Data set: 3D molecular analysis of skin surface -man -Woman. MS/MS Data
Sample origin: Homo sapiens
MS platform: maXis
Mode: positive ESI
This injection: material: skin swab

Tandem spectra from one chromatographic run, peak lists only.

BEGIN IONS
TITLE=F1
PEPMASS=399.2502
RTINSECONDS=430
115.0428 63
172.0344 57
174.9990 12
175.9031 12
209.0770 90
225.0914 92
233.0604 100
295.1919 84
315.0087 29
335.7829 67
337.0969 65
357.1978 76
381.6735 88
394.0772 65
END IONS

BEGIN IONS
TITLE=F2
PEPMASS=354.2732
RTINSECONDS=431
119.0686 30
157.1045 23
185.1398 43
187.0563 23
196.1649 39
203.8190 5
251.9854 45
289.0901 18
295.1816 22
295.2705 36
303.2569 23
313.2913 41
314.2886 62
321.3197 20
331.2997 100
338.3366 27
END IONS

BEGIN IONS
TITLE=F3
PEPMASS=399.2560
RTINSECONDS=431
92.9971 35
109.0715 88
109.1048 84
149.9814 84
202.2254 78
221.9082 51
261.9502 84
264.9216 37
278.7596 75
307.8553 78
311.3005 69
332.9500 100
377.1847 84
380.3682 80
397.1485 78
397.2437 59
397.2873 82
397.3388 55
END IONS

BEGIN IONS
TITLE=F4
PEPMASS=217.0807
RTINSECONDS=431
113.0304 30
174.9910 37
186.0723 100
205.0538 43
205.8752 76
207.8271 35
215.1017 83
END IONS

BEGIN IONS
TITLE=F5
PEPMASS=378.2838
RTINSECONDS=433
99.9560 52
133.0882 56
146.9361 48
186.8848 61
194.9626 53
195.1294 71
219.1393 45
232.9966 35
260.7117 41
323.9933 100
343.2001 64
348.9938 71
375.8602 27
376.1226 35
376.2538 59
END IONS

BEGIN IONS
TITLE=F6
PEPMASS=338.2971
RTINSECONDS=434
111.1218 42
114.0949 45
121.1096 26
130.8730 35
135.0063 49
139.1214 54
156.1506 39
170.1602 38
172.0734 24
209.1891 24
254.2552 48
258.8706 35
272.2363 28
282.2790 28
292.9088 15
303.2999 36
321.3108 100
322.3298 35
END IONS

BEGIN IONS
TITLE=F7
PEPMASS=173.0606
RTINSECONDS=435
116.0352 48
125.0835 79
128.9881 100
129.0785 57
158.0987 76
168.8958 76
171.0907 54
END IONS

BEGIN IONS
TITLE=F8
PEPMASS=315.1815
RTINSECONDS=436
135.0051 88
181.1649 98
247.7453 81
253.9129 100
258.1573 93
277.7838 93
290.1671 81
295.0689 79
295.1851 95
311.7538 38
313.1543 88
313.2063 86
END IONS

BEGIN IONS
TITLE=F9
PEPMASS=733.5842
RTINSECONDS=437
226.9494 23
249.8232 35
284.9637 25
302.8967 21
309.9856 27
310.9954 24
315.0018 23
331.9579 21
378.3308 100
378.3647 29
379.2439 29
379.3328 26
481.3877 24
547.3315 22
550.8848 23
657.4200 31
662.2147 25
670.8097 23
END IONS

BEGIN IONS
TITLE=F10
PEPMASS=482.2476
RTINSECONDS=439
135.0074 77
187.8245 25
202.8683 44
240.8467 100
309.8382 69
373.2337 56
378.3373 71
391.9310 88
394.1877 71
410.2867 67
413.9265 40
418.1519 88
421.9816 73
479.9781 58
480.2354 71
480.3313 67
END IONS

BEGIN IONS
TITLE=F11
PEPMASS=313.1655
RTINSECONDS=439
163.1145 100
174.9384 53
191.0289 55
205.9724 60
209.0136 67
256.3188 67
271.2621 62
311.2023 80
END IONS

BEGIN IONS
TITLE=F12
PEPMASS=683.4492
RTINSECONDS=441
271.9802 15
280.1133 21
286.9184 18
302.9621 17
308.8825 17
331.1639 17
351.2613 16
352.2652 20
353.2664 100
354.2675 73
355.2670 26
409.3519 18
466.8531 14
470.0590 19
476.0100 16
568.0591 18
594.9734 14
679.4437 17
END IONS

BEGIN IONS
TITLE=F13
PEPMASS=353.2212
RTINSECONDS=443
148.0882 32
149.8498 31
192.8816 32
203.0101 24
209.1834 22
218.1728 45
246.2316 24
251.8811 27
290.9506 30
295.2841 23
296.2881 37
313.2923 37
315.8781 23
331.3035 100
332.3099 22
338.3403 60
351.1608 27
351.2831 76
END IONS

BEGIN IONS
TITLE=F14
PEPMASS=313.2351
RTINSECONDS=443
135.0071 75
147.0013 100
149.0592 65
207.0648 61
209.0050 89
231.0476 75
243.0444 86
268.2715 75
308.9422 11
311.1918 40
END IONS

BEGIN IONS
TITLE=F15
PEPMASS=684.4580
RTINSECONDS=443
166.0965 23
177.1139 16
218.1007 26
270.9902 19
281.0735 20
300.7117 18
328.2410 16
352.9643 17
353.2656 100
354.2727 23
357.8299 15
367.2643 15
371.8971 19
464.9950 14
485.9520 16
508.9500 26
598.9218 17
619.4366 20
END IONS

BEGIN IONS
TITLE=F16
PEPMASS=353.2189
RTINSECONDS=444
165.8608 38
193.1445 52
216.9212 39
223.0839 31
247.2352 41
256.1885 30
296.2907 45
305.2600 59
313.2908 65
328.9304 31
331.3016 100
332.3030 46
337.2726 34
338.3419 60
351.1757 46
351.2172 42
351.2849 69
351.3179 57
END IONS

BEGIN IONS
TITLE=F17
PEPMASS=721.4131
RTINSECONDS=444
247.8927 100
273.0483 56
359.0208 60
391.8252 47
445.1551 56
446.9875 67
458.9945 62
465.1758 69
468.0257 82
477.1404 62
483.9849 62
513.2785 62
516.9459 84
537.0037 73
573.3703 67
583.9061 49
608.9771 93
718.1049 56
END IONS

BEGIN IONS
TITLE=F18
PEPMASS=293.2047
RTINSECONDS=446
102.0921 27
106.0196 21
123.0798 18
140.1067 27
141.8978 20
160.1348 100
161.1345 18
162.1351 14
179.0685 16
213.9040 18
224.1372 15
230.9872 18
238.0786 22
250.1693 19
273.2203 37
291.1136 20
291.1442 25
291.2596 18
END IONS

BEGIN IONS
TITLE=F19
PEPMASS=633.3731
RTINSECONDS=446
259.0886 100
337.0897 70
382.9927 83
410.9604 72
428.8979 55
430.9156 49
487.0495 66
496.8656 51
497.9708 55
499.1616 81
509.2510 64
510.9005 75
530.9014 53
583.9153 51
589.8497 66
589.9415 58
617.4080 68
630.1660 51
END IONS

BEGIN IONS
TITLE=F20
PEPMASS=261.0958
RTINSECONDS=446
95.0909 83
188.8186 96
212.1614 83
235.8974 27
259.0662 100
259.0886 75
END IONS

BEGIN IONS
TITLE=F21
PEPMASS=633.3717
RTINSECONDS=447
169.1961 78
270.9673 91
274.1441 70
276.9121 70
289.9332 100
294.9389 72
325.8479 67
359.0234 76
362.9146 85
376.8410 85
448.8781 81
456.9500 63
500.3047 93
517.9141 63
587.4452 85
599.3798 63
631.3303 76
631.3853 74
END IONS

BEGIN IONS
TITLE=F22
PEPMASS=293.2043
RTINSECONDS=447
79.8860 12
102.0940 14
116.1103 14
118.0006 11
140.1108 14
142.1326 9
145.8575 11
159.8475 11
160.0917 9
160.1355 100
161.1408 4
232.7628 4
273.2195 44
284.1747 14
291.1373 11
END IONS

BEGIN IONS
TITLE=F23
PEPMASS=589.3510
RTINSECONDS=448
218.9540 65
270.9697 75
300.9846 75
315.0152 67
339.9456 70
349.1837 57
377.9855 58
384.2010 60
410.9485 85
432.8719 82
437.5172 58
439.0002 70
463.7046 60
476.4016 57
476.6970 73
517.2126 100
519.9316 68
586.6500 70
END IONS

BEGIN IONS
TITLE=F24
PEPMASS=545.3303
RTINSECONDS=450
215.0582 90
216.9358 88
226.2485 76
234.7498 81
237.9191 86
369.1243 76
382.0627 74
411.9092 84
425.4393 88
433.1245 76
439.1546 69
461.2611 81
468.3356 69
486.1280 69
501.9667 100
502.1718 69
502.8142 84
510.5095 90
END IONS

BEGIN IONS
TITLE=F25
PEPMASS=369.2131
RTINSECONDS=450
102.9383 91
221.1177 92
236.1391 60
252.2953 11
280.9470 38
286.8582 68
301.0675 83
301.2160 79
309.2049 53
324.3233 83
327.1823 43
328.1945 100
367.1961 89
367.2800 70
367.4135 100
END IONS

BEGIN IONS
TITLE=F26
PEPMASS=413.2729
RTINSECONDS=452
173.0775 83
185.1345 98
233.1669 32
306.8788 98
339.3369 81
345.9080 100
353.2861 87
395.2635 70
410.9969 100
411.1018 68
411.3037 83
411.3462 89
411.3923 98
END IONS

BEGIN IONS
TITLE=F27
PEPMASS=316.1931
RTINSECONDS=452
131.0485 44
148.0092 78
159.0762 11
197.1892 44
202.9876 78
246.1194 81
257.1800 80
259.0822 100
END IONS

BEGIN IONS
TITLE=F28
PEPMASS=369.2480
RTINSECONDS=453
133.1135 66
159.8828 40
184.8853 66
191.0014 81
238.9205 83
239.1944 74
303.7318 10
312.0665 71
321.1271 100
330.2487 88
335.3199 55
365.9575 45
367.3521 43
END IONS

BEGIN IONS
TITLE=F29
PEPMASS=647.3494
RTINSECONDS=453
135.0005 59
184.9773 78
252.8738 73
282.9148 78
315.0123 92
423.2213 90
453.5320 43
469.2788 67
475.2032 98
509.9247 82
515.9052 100
517.8144 100
518.9471 49
519.7316 78
540.8282 88
602.1453 86
620.8837 84
645.3878 57
END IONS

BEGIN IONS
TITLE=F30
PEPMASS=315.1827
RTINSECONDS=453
198.9928 47
200.9710 47
217.9391 27
269.1915 36
270.8952 16
308.8058 58
313.2105 100
315.1818 46
END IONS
